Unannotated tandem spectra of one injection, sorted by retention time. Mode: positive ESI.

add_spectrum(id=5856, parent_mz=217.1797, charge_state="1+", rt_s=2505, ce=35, ions=[
    (161.088, 6),
    (171.166, 12),
    (175.221, 8),
    (175.995, 5),
    (189.238, 19),
    (193.844, 5),
    (199.104, 100)
])

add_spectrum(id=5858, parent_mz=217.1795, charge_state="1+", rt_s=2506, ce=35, ions=[
    (177.057, 5),
    (199.029, 100)
])

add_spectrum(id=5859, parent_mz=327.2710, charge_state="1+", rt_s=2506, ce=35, ions=[
    (213.194, 7),
    (227.187, 4),
    (249.227, 11),
    (281.172, 4),
    (309.150, 100)
])

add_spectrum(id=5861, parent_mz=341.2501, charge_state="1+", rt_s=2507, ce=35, ions=[
    (247.209, 7),
    (323.217, 100)
])

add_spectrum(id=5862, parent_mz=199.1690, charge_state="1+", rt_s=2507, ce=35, ions=[
    (117.059, 28),
    (127.056, 57),
    (134.986, 6),
    (140.966, 13),
    (154.864, 6),
    (158.133, 48),
    (163.172, 36),
    (171.157, 12),
    (178.137, 74),
    (178.941, 10),
    (181.230, 100),
    (182.168, 7),
    (190.236, 91),
    (190.889, 6)
])

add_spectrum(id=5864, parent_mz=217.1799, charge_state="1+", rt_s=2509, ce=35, ions=[
    (175.039, 5),
    (176.926, 4),
    (196.863, 5),
    (199.055, 100)
])

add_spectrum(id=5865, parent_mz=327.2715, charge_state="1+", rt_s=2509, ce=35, ions=[
    (213.178, 6),
    (227.126, 5),
    (249.198, 9),
    (291.293, 4),
    (308.720, 10),
    (309.323, 100)
])

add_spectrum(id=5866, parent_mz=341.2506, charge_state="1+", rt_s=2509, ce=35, ions=[
    (247.301, 6),
    (323.292, 100)
])

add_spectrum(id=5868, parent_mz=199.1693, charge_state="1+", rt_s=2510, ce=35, ions=[
    (71.016, 7),
    (113.115, 4),
    (115.101, 8),
    (117.159, 13),
    (123.010, 9),
    (127.010, 28),
    (133.154, 4),
    (153.193, 22),
    (157.155, 25),
    (158.030, 40),
    (163.197, 15),
    (171.157, 20),
    (176.096, 5),
    (177.975, 12),
    (181.148, 100),
    (182.121, 6),
    (182.917, 4),
    (184.216, 15),
    (187.033, 14)
])

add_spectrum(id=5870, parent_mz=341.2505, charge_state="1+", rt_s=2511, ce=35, ions=[
    (149.145, 4),
    (247.254, 7),
    (323.206, 100),
    (324.221, 19)
])

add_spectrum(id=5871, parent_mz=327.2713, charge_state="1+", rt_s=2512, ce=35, ions=[
    (129.145, 6),
    (186.221, 5),
    (213.194, 6),
    (227.239, 4),
    (249.266, 10),
    (309.165, 100)
])

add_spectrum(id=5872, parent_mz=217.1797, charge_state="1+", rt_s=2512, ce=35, ions=[
    (89.115, 9),
    (105.115, 23),
    (130.062, 11),
    (147.131, 24),
    (157.155, 7),
    (161.179, 13),
    (176.084, 5),
    (187.196, 9),
    (197.097, 6),
    (199.176, 100)
])

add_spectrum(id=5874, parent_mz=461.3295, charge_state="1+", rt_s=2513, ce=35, ions=[
    (191.126, 14),
    (193.083, 100),
    (207.025, 80),
    (209.103, 18),
    (211.076, 6),
    (224.993, 11)
])

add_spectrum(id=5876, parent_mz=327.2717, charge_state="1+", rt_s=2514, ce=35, ions=[
    (129.084, 5),
    (213.143, 7),
    (227.131, 4),
    (249.274, 11),
    (281.226, 4),
    (291.251, 4),
    (307.293, 5),
    (309.153, 100),
    (310.199, 18)
])

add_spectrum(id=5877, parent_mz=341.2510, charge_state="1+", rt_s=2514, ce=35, ions=[
    (323.223, 100)
])

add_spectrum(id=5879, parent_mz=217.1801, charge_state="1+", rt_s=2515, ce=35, ions=[
    (89.082, 21),
    (111.100, 19),
    (147.129, 12),
    (171.103, 9),
    (175.207, 24),
    (188.040, 5),
    (189.166, 5),
    (199.091, 100),
    (202.858, 7)
])

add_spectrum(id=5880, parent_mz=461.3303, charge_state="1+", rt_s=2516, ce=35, ions=[
    (177.088, 4),
    (191.042, 20),
    (193.096, 100),
    (207.118, 90),
    (209.082, 20),
    (211.004, 6),
    (225.051, 13),
    (443.232, 4)
])

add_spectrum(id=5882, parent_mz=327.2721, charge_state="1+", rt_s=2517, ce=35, ions=[
    (213.127, 6),
    (227.160, 5),
    (249.218, 9),
    (309.146, 100),
    (310.189, 16)
])

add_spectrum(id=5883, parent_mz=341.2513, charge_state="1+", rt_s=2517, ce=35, ions=[
    (323.218, 100)
])

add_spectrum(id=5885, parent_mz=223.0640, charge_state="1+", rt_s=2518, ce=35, ions=[
    (207.079, 100),
    (209.045, 8)
])

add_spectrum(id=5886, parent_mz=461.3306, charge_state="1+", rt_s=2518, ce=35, ions=[
    (191.006, 18),
    (193.071, 100),
    (207.135, 82),
    (209.069, 19),
    (225.045, 11)
])

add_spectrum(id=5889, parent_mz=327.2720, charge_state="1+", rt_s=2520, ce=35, ions=[
    (213.257, 5),
    (227.153, 5),
    (249.085, 9),
    (309.198, 100)
])

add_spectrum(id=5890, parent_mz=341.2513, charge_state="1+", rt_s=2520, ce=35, ions=[
    (135.131, 5),
    (247.276, 4),
    (323.214, 100)
])

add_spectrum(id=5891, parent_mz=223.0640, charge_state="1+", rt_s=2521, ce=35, ions=[
    (207.063, 100),
    (208.971, 7)
])

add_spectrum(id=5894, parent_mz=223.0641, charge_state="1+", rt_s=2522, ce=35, ions=[
    (207.061, 100),
    (208.079, 18),
    (209.084, 8)
])

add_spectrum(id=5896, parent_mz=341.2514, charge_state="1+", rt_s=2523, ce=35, ions=[
    (135.146, 5),
    (247.288, 6),
    (323.239, 100)
])

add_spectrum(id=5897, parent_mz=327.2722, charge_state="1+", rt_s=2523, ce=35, ions=[
    (143.121, 5),
    (213.039, 4),
    (227.086, 5),
    (249.287, 9),
    (309.151, 100)
])

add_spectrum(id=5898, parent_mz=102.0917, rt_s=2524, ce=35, ions=[
    (60.122, 100),
    (74.148, 15),
    (81.673, 95),
    (90.371, 30)
])

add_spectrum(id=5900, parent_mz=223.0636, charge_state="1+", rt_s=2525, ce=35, ions=[
    (207.067, 100),
    (208.033, 20),
    (209.029, 8)
])

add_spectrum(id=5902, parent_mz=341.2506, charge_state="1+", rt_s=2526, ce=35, ions=[
    (135.134, 5),
    (247.226, 6),
    (323.198, 100)
])

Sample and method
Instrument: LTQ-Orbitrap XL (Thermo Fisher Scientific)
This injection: blank or medium control
Title: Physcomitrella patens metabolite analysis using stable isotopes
